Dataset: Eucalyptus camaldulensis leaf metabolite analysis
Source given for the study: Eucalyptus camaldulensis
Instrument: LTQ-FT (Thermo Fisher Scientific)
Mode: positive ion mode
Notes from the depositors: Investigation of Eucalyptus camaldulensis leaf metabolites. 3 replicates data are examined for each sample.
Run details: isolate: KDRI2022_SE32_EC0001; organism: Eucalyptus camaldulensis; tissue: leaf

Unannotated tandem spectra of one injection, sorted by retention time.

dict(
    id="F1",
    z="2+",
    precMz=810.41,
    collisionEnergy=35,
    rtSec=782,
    x=np.array([666.06,679.85,680.53,722.68,727.70,736.57,737.45,788.14,793.64,1065.49,1164.54,1165.58,1221.57,1222.58]),
    relInt=np.array([15,30,23,14,5,100,8,17,8,7,15,10,7,4])
)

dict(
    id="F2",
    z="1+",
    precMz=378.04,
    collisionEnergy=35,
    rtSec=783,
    x=np.array([309.97]),
    relInt=np.array([100])
)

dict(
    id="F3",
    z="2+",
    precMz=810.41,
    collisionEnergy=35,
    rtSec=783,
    x=np.array([666.07,679.84,680.56,722.42,723.10,736.38,737.00,787.89,788.51,793.40,1065.45,1164.50,1165.55,1221.57]),
    relInt=np.array([22,58,38,15,10,100,70,17,16,9,14,28,14,13])
)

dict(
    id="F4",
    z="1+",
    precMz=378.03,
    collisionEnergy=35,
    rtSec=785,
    x=np.array([309.99]),
    relInt=np.array([100])
)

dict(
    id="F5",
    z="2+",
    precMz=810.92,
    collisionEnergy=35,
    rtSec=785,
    x=np.array([666.09,680.06,680.97,722.42,723.05,727.72,736.39,737.02,788.13,793.22,1065.41,1164.53,1165.58,1221.55]),
    relInt=np.array([20,86,11,13,11,9,100,71,29,11,12,30,16,14])
)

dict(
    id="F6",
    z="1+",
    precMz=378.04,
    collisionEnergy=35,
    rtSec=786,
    x=np.array([309.97]),
    relInt=np.array([100])
)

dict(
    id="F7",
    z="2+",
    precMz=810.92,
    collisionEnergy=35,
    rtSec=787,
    x=np.array([666.07,679.83,680.47,722.40,723.12,736.57,737.45,787.87,788.55,793.17,1065.50,1164.51,1165.54,1221.53]),
    relInt=np.array([15,28,26,8,8,100,9,12,10,7,8,18,8,8])
)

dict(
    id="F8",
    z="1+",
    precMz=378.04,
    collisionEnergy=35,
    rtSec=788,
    x=np.array([309.96]),
    relInt=np.array([100])
)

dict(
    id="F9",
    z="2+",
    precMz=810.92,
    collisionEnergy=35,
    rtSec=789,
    x=np.array([666.08,679.86,680.53,722.45,723.11,736.59,737.47,787.89,788.56,793.18,1065.51,1164.53,1165.56,1221.58]),
    relInt=np.array([14,33,24,10,5,100,9,12,10,7,8,18,8,8])
)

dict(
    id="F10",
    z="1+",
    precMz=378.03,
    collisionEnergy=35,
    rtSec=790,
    x=np.array([310.00]),
    relInt=np.array([100])
)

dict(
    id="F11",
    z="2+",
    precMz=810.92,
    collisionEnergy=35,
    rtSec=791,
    x=np.array([666.08,679.87,680.50,722.38,723.02,728.05,736.37,737.01,788.10,793.17,1065.54,1164.53,1165.53,1221.54]),
    relInt=np.array([23,50,34,14,10,8,100,69,27,12,11,28,17,11])
)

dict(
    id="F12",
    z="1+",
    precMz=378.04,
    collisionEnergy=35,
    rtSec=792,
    x=np.array([309.98]),
    relInt=np.array([100])
)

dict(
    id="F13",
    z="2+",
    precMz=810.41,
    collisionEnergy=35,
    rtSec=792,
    x=np.array([666.18,680.03,680.94,722.62,736.37,737.01,788.13,793.48,994.48,1065.49,1066.48,1164.54,1165.57,1221.59]),
    relInt=np.array([21,87,9,21,100,75,36,15,7,13,7,27,15,11])
)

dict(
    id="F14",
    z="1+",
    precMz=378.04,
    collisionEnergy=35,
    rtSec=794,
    x=np.array([309.94]),
    relInt=np.array([100])
)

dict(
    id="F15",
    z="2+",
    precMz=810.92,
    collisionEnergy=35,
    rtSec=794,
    x=np.array([666.09,679.82,680.49,722.66,736.32,736.97,788.12,793.58,994.47,1065.49,1164.53,1165.58,1221.58,1222.54]),
    relInt=np.array([27,54,47,26,100,88,30,12,7,13,32,15,13,8])
)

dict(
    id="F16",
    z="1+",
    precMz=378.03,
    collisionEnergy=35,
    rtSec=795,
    x=np.array([309.97]),
    relInt=np.array([100])
)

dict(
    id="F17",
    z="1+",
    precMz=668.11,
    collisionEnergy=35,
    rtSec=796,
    x=np.array([313.05,331.11,348.90,631.21,632.95,650.91]),
    relInt=np.array([8,100,28,6,73,33])
)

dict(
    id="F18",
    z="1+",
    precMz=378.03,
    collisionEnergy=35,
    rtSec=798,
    x=np.array([309.95]),
    relInt=np.array([100])
)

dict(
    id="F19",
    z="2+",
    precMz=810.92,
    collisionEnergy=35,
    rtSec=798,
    x=np.array([665.88,666.51,680.03,722.41,723.01,727.72,736.57,737.47,788.07,793.16,1065.44,1164.53,1165.55,1221.55]),
    relInt=np.array([9,6,51,8,7,6,100,9,18,8,7,18,9,7])
)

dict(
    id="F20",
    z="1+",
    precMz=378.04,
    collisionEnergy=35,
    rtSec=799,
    x=np.array([309.98]),
    relInt=np.array([100])
)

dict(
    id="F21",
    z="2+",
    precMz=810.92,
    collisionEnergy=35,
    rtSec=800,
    x=np.array([665.89,666.58,679.88,680.50,722.63,736.58,737.44,787.88,788.55,793.26,1065.53,1164.53,1165.56,1221.60]),
    relInt=np.array([9,7,33,22,15,100,6,11,10,7,9,18,8,8])
)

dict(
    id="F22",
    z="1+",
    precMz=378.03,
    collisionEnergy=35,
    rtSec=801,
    x=np.array([309.99]),
    relInt=np.array([100])
)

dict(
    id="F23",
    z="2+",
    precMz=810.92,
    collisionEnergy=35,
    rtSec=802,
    x=np.array([665.86,666.56,680.07,722.61,727.69,736.58,737.48,788.15,793.19,1065.45,1164.54,1165.56,1221.58,1222.60]),
    relInt=np.array([10,7,55,13,5,100,8,17,9,8,19,10,8,5])
)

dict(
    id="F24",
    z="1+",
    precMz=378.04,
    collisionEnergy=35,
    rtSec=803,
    x=np.array([309.98]),
    relInt=np.array([100])
)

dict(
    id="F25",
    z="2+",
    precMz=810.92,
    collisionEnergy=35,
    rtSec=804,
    x=np.array([665.90,680.06,722.61,727.71,736.58,737.45,788.14,793.61,1065.47,1066.53,1164.53,1165.53,1221.62,1222.60]),
    relInt=np.array([11,46,11,5,100,7,15,6,8,4,17,9,7,5])
)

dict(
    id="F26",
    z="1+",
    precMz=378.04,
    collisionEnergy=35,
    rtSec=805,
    x=np.array([310.00]),
    relInt=np.array([100])
)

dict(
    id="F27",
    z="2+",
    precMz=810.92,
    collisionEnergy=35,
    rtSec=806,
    x=np.array([666.07,679.80,680.47,722.66,727.97,736.58,737.45,788.11,793.24,994.47,1065.46,1164.51,1165.57,1221.55]),
    relInt=np.array([13,30,24,13,5,100,9,16,8,5,8,17,10,6])
)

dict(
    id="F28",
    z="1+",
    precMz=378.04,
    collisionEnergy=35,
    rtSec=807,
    x=np.array([309.96]),
    relInt=np.array([100])
)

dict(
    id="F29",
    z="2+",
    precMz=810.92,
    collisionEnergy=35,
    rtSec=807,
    x=np.array([665.88,666.62,680.07,722.40,723.12,736.56,737.42,788.11,793.20,1065.49,1164.51,1165.55,1221.61,1222.54]),
    relInt=np.array([8,7,56,7,8,100,12,20,7,8,18,10,7,5])
)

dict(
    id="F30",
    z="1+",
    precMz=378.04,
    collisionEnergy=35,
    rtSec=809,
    x=np.array([309.97]),
    relInt=np.array([100])
)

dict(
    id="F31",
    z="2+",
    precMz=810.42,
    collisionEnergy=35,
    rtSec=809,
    x=np.array([666.12,680.04,680.99,722.65,727.72,736.59,737.48,788.10,793.59,1065.47,1164.53,1165.55,1221.54,1222.57]),
    relInt=np.array([15,55,5,13,5,100,8,19,6,9,18,9,7,5])
)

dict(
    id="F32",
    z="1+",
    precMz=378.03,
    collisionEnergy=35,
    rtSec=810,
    x=np.array([309.97]),
    relInt=np.array([100])
)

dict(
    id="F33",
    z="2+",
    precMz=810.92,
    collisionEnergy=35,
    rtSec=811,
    x=np.array([666.05,679.83,680.47,722.68,727.72,736.56,737.53,788.13,793.43,1065.50,1164.55,1165.56,1221.55,1222.53]),
    relInt=np.array([14,30,26,13,6,100,7,18,5,9,18,9,6,5])
)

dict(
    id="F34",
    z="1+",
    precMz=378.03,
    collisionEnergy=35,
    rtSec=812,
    x=np.array([309.96]),
    relInt=np.array([100])
)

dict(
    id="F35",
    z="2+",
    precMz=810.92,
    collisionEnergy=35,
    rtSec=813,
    x=np.array([666.07,680.05,680.88,722.39,723.01,727.77,736.57,737.45,788.14,793.28,1065.51,1164.51,1165.53,1221.52]),
    relInt=np.array([13,49,5,7,7,6,100,7,19,8,8,17,11,8])
)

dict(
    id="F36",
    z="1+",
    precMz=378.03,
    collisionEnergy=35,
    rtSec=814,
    x=np.array([309.96]),
    relInt=np.array([100])
)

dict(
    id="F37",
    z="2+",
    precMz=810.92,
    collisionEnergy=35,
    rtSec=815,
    x=np.array([666.08,679.89,680.51,722.59,728.03,736.60,737.48,788.22,793.27,1065.46,1164.52,1165.58,1221.55,1222.55]),
    relInt=np.array([15,32,24,14,5,100,8,20,9,8,17,9,7,5])
)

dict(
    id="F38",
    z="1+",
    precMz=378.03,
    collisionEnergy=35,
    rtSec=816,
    x=np.array([309.95]),
    relInt=np.array([100])
)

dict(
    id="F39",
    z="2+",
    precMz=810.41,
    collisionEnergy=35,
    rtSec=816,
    x=np.array([666.07,679.89,680.50,722.40,723.03,736.38,737.01,788.11,793.22,994.42,1065.47,1164.53,1165.52,1221.60]),
    relInt=np.array([25,55,40,15,11,100,74,30,13,8,11,27,15,14])
)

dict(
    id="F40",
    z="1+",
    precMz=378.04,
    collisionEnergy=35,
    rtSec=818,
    x=np.array([309.95]),
    relInt=np.array([100])
)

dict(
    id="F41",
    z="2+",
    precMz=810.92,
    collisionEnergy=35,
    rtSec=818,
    x=np.array([666.06,679.86,680.47,722.35,722.98,727.76,736.38,736.99,788.08,793.23,1065.45,1164.53,1165.54,1221.54]),
    relInt=np.array([21,56,32,10,14,7,100,69,32,12,13,25,18,10])
)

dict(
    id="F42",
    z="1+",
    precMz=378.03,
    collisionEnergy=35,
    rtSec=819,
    x=np.array([309.97]),
    relInt=np.array([100])
)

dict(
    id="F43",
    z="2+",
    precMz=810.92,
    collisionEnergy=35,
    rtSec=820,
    x=np.array([665.86,666.54,679.87,680.49,722.63,727.75,736.58,737.46,788.09,793.15,1065.47,1164.54,1165.60,1221.54]),
    relInt=np.array([9,6,31,21,14,5,100,6,18,8,8,18,8,8])
)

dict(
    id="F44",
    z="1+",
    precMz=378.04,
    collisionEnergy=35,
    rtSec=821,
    x=np.array([310.00]),
    relInt=np.array([100])
)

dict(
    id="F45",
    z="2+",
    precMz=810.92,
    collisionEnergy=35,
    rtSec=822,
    x=np.array([665.88,666.52,680.06,680.99,722.61,736.59,737.46,787.90,788.53,793.18,1065.47,1164.48,1165.54,1221.56]),
    relInt=np.array([7,6,48,5,15,100,8,10,10,9,8,17,10,7])
)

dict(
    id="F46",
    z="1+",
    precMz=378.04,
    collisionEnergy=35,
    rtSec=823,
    x=np.array([309.99]),
    relInt=np.array([100])
)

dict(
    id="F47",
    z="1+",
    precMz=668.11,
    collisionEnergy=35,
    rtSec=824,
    x=np.array([313.05,331.02,348.42,349.06,631.17,633.02,650.94]),
    relInt=np.array([11,100,3,26,4,71,27])
)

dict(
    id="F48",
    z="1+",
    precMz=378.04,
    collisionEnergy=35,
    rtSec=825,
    x=np.array([309.95]),
    relInt=np.array([100])
)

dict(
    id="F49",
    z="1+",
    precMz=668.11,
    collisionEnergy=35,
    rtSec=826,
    x=np.array([313.05,331.12,348.92,631.28,632.95,650.93]),
    relInt=np.array([10,100,31,6,72,30])
)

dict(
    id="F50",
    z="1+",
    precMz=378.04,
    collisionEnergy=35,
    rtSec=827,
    x=np.array([309.96]),
    relInt=np.array([100])
)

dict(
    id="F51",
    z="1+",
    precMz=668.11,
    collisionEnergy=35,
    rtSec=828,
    x=np.array([313.11,331.02,348.98,481.04,609.25,631.21,632.99,650.55,651.15]),
    relInt=np.array([12,100,30,4,3,5,82,9,22])
)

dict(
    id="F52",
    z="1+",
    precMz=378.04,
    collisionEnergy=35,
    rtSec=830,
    x=np.array([309.99]),
    relInt=np.array([100])
)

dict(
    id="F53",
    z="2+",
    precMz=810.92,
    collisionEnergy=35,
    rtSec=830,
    x=np.array([666.07,679.87,680.53,722.60,727.77,736.59,737.45,788.07,793.22,801.73,1065.49,1164.52,1165.58,1221.54]),
    relInt=np.array([15,38,23,16,6,100,8,19,10,5,9,19,10,8])
)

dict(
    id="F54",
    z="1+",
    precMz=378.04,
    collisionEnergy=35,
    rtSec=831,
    x=np.array([309.97]),
    relInt=np.array([100])
)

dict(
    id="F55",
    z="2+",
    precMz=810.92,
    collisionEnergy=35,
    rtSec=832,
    x=np.array([666.03,679.87,680.52,722.41,723.08,727.65,736.61,737.46,788.07,793.22,1065.51,1164.57,1165.60,1221.55]),
    relInt=np.array([13,33,23,9,9,5,100,9,18,8,8,17,10,7])
)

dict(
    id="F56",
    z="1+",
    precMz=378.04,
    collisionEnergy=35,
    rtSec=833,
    x=np.array([309.97]),
    relInt=np.array([100])
)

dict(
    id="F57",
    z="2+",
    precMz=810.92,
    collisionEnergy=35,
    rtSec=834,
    x=np.array([665.83,666.55,680.06,722.60,727.72,736.58,737.43,788.08,793.13,1065.46,1164.50,1165.54,1221.60,1222.61]),
    relInt=np.array([10,7,55,13,6,100,12,19,8,7,19,9,7,5])
)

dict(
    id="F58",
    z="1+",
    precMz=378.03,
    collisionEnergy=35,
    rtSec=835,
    x=np.array([309.95]),
    relInt=np.array([100])
)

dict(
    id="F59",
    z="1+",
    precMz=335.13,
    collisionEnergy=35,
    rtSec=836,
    x=np.array([173.06]),
    relInt=np.array([100])
)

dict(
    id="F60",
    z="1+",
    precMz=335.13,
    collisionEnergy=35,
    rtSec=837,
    x=np.array([173.06]),
    relInt=np.array([100])
)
